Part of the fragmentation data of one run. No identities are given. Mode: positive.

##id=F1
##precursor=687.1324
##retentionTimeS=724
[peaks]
mz 351.2233 abund 305
mz 409.2699 abund 348
mz 505.3340 abund 375
mz 679.4542 abund 391
mz 685.4376 abund 2115
mz 687.1356 abund 10000
$$$$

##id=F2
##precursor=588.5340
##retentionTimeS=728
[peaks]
mz 135.0017 abund 761
mz 588.5317 abund 10000
$$$$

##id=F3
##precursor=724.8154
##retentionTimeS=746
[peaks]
mz 452.2857 abund 477
mz 481.3080 abund 517
mz 685.4388 abund 1426
mz 686.4440 abund 668
mz 706.8231 abund 483
mz 709.4855 abund 1050
mz 709.8093 abund 831
mz 724.8139 abund 10000
$$$$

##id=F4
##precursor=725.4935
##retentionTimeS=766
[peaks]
mz 135.0018 abund 636
mz 381.0671 abund 694
mz 496.3284 abund 661
mz 685.4309 abund 1627
mz 725.4970 abund 10000
$$$$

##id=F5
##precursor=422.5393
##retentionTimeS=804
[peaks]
mz 131.0018 abund 10000
mz 149.0130 abund 8594
mz 243.8775 abund 1964
mz 246.8996 abund 1986
mz 415.9699 abund 1697
$$$$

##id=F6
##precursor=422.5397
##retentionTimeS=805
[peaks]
mz 112.9903 abund 3110
mz 131.0010 abund 9253
mz 149.0122 abund 10000
mz 301.8519 abund 3188
mz 351.9701 abund 3267
$$$$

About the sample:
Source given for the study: food metagenome
MS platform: maXis
Study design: A test dataset of diverse food samples (plant, meat, dairy, fish, processed foods) analysed by untargeted LC-MS/MS for a food ontology and metabolomics workshop. Each run is a different food item; no experimental intervention is designed.
Preparation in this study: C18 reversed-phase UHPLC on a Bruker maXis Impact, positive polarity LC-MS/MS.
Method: maXis Impact C18 RP-UHPLC positive mode
Setting: food
Material: beef (meat mid region of END CUT 2)
Project: GFOP CMI workshop test data
